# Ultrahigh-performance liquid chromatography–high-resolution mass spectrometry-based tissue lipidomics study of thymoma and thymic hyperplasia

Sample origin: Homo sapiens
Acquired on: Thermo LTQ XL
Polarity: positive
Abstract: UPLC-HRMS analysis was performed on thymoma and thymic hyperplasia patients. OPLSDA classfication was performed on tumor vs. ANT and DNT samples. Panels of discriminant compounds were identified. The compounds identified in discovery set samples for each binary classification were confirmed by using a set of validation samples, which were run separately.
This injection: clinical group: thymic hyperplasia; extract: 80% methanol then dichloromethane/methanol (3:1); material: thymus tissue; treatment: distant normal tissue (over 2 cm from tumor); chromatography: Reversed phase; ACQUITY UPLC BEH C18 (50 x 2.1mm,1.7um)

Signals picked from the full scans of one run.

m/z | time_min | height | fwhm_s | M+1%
250.956 | 17.29 | 5.9e3 | 24 | -
198.210 | 17.29 | 5.4e3 | 7 | -
328.285 | 17.29 | 5.3e3 | 16 | -
172.097 | 17.29 | 4.8e3 | 24 | -
792.506 | 17.29 | 4.5e3 | 6 | -
822.683 | 17.29 | 3.5e3 | 8 | -
883.771 | 17.31 | 4.1e4 | 10 | 72
925.761 | 17.31 | 3.8e4 | 9 | 60
899.746 | 17.31 | 1.9e4 | 8 | 54
878.868 | 17.31 | 5.8e3 | 4 | -
861.809 | 17.31 | 5.7e3 | 9 | -
338.322 | 17.31 | 5.4e3 | 9 | -
958.878 | 17.32 | 1.8e4 | 9 | 58
152.070 | 17.32 | 1.4e4 | 37 | -
948.861 | 17.32 | 5.1e3 | 6 | -
385.367 | 17.32 | 4.3e3 | 15 | -
310.238 | 17.32 | 3.5e3 | 10 | -
853.805 | 17.34 | 4.5e4 | 9 | 31
200.003 | 17.34 | 1.1e4 | 11 | -
904.872 | 17.34 | 7.5e3 | 12 | -
878.854 | 17.36 | 5.9e3 | 9 | -
835.758 | 17.36 | 3.3e3 | 10 | -
956.862 | 17.37 | 2.2e4 | 11 | -
902.795 | 17.37 | 7.8e3 | 7 | -
384.382 | 17.37 | 6.6e3 | 11 | -
480.415 | 17.37 | 6.4e3 | 4 | -
857.758 | 17.37 | 5.8e3 | 13 | 61
901.755 | 17.37 | 3.7e3 | 11 | -
271.227 | 17.37 | 3.3e3 | 8 | -
434.359 | 17.39 | 5.2e3 | 8 | -
811.759 | 17.39 | 4.9e3 | 8 | -
937.809 | 17.39 | 4.8e3 | 8 | -
384.365 | 17.40 | 1.4e4 | 23 | -
862.821 | 17.40 | 5.8e3 | 17 | -
384.392 | 17.40 | 5.1e3 | 9 | -
384.335 | 17.42 | 2.5e4 | 16 | -
198.134 | 17.42 | 1.7e4 | 7 | -
867.833 | 17.42 | 5.0e3 | 9 | -
174.055 | 17.42 | 4.9e3 | 13 | -
866.817 | 17.43 | 1.4e4 | 14 | 81
899.755 | 17.43 | 6.6e3 | 8 | -
121.120 | 17.45 | 1.5e4 | 9 | -
836.805 | 17.45 | 8.0e3 | 11 | 43
338.324 | 17.45 | 6.9e3 | 13 | -
616.076 | 17.45 | 6.9e3 | 14 | -
136.061 | 17.45 | 4.7e3 | 15 | -
176.092 | 17.45 | 4.6e3 | 9 | -
924.757 | 17.45 | 4.2e3 | 8 | -
863.823 | 17.45 | 3.8e3 | 9 | -
892.831 | 17.47 | 2.4e4 | 13 | 78
384.316 | 17.47 | 6.8e3 | 32 | -
111.055 | 17.47 | 4.6e3 | 42 | -
918.846 | 17.48 | 1.5e4 | 13 | -
175.163 | 17.48 | 6.5e3 | 42 | -
619.525 | 17.48 | 4.6e3 | 11 | -
151.096 | 17.48 | 4.0e3 | 18 | -
544.446 | 17.48 | 3.6e3 | 8 | -
337.329 | 17.48 | 3.5e3 | 30 | -
378.299 | 17.48 | 3.4e3 | 8 | -
109.076 | 17.50 | 7.3e3 | 6 | -
241.593 | 17.50 | 3.8e3 | 10 | -
945.866 | 17.50 | 3.7e3 | 10 | -
384.305 | 17.51 | 5.5e3 | 13 | -
357.319 | 17.51 | 3.3e3 | 23 | -
586.727 | 17.53 | 4.3e3 | 14 | -
384.336 | 17.55 | 3.9e4 | 35 | -
385.360 | 17.55 | 1.1e4 | 12 | -
429.415 | 17.55 | 1.1e4 | 30 | -
429.392 | 17.55 | 1.1e4 | 22 | -
938.820 | 17.55 | 4.3e3 | 11 | -
429.239 | 17.55 | 3.4e3 | 10 | -
416.393 | 17.55 | 3.4e3 | 17 | -
340.348 | 17.56 | 4.4e3 | 20 | -
850.818 | 17.56 | 3.7e3 | 9 | -
907.851 | 17.58 | 5.1e4 | 10 | 25
958.879 | 17.58 | 2.1e4 | 11 | 72
199.999 | 17.58 | 8.6e3 | 12 | -
429.502 | 17.58 | 6.7e3 | 12 | -
383.337 | 17.58 | 5.3e3 | 7 | -
966.375 | 17.58 | 4.9e3 | 5 | -
886.793 | 17.58 | 4.4e3 | 14 | -
787.652 | 17.58 | 3.5e3 | 7 | -
880.832 | 17.59 | 4.8e4 | 11 | 58
911.802 | 17.59 | 7.3e3 | 11 | 58
984.894 | 17.59 | 6.0e3 | 10 | 72
103.094 | 17.59 | 5.0e3 | 29 | -
927.779 | 17.59 | 4.3e3 | 11 | -
344.228 | 17.59 | 3.4e3 | 20 | -
937.817 | 17.61 | 7.3e3 | 12 | -
195.123 | 17.61 | 5.3e3 | 12 | -
384.300 | 17.61 | 4.8e3 | 29 | -
925.766 | 17.61 | 4.1e3 | 12 | -
792.705 | 17.61 | 3.7e3 | 8 | -
986.915 | 17.61 | 3.6e3 | 6 | -
384.294 | 17.61 | 3.3e3 | 10 | -
645.093 | 17.63 | 4.6e3 | 20 | -
920.755 | 17.63 | 3.8e3 | 15 | -
180.081 | 17.63 | 3.7e3 | 25 | -
338.331 | 17.64 | 1.3e4 | 26 | 35
239.147 | 17.66 | 5.3e3 | 36 | -
168.124 | 17.66 | 3.7e3 | 8 | -
338.320 | 17.67 | 4.3e3 | 6 | -
132.066 | 17.67 | 4.2e3 | 9 | -
422.311 | 17.67 | 4.0e3 | 6 | -
814.558 | 17.67 | 3.4e3 | 25 | -
894.847 | 17.69 | 1.6e4 | 12 | 61
429.397 | 17.69 | 1.3e4 | 9 | -
384.310 | 17.69 | 7.0e3 | 11 | -
384.390 | 17.69 | 6.7e3 | 11 | -
472.454 | 17.69 | 5.3e3 | 10 | -
414.269 | 17.69 | 4.4e3 | 6 | -
156.138 | 17.69 | 3.4e3 | 11 | -
920.862 | 17.71 | 2.3e4 | 12 | 66
386.359 | 17.71 | 4.8e3 | 11 | -
424.308 | 17.71 | 3.9e3 | 17 | -
189.087 | 17.71 | 3.7e3 | 38 | -
872.779 | 17.71 | 3.5e3 | 8 | -
947.881 | 17.72 | 1.1e4 | 11 | -
429.486 | 17.72 | 6.2e3 | 4 | -
286.238 | 17.72 | 4.0e3 | 13 | -
279.165 | 17.72 | 3.7e3 | 12 | -
892.583 | 17.72 | 3.5e3 | 13 | 103
966.340 | 17.74 | 4.4e3 | 6 | -
618.458 | 17.74 | 3.7e3 | 4 | -
383.337 | 17.75 | 5.6e3 | 5 | -
131.118 | 17.75 | 3.6e3 | 5 | -
316.980 | 17.75 | 3.4e3 | 8 | -
946.878 | 17.77 | 1.4e4 | 11 | -
630.752 | 17.77 | 5.4e3 | 47 | -
972.893 | 17.79 | 4.2e3 | 6 | -
986.909 | 17.80 | 1.0e4 | 10 | -
913.818 | 17.80 | 5.6e3 | 9 | -
586.391 | 17.80 | 5.2e3 | 7 | -
429.240 | 17.80 | 3.7e3 | 13 | -
908.863 | 17.82 | 4.1e4 | 8 | 59
934.879 | 17.82 | 4.0e4 | 12 | 57
939.835 | 17.82 | 6.6e3 | 10 | 53
780.706 | 17.82 | 3.7e3 | 12 | -
117.146 | 17.82 | 3.5e3 | 15 | -
960.894 | 17.83 | 3.8e4 | 12 | 62
384.402 | 17.83 | 4.9e3 | 11 | -
284.331 | 17.83 | 4.6e3 | 21 | -
279.094 | 17.83 | 4.4e3 | 27 | -
273.017 | 17.83 | 3.5e3 | 18 | -
981.822 | 17.85 | 3.5e3 | 8 | -
168.123 | 17.87 | 5.4e3 | 13 | -
201.112 | 17.87 | 3.5e3 | 8 | -
198.129 | 17.88 | 1.5e4 | 4 | -
645.428 | 17.90 | 3.7e3 | 6 | -
384.294 | 17.91 | 4.0e3 | 11 | -
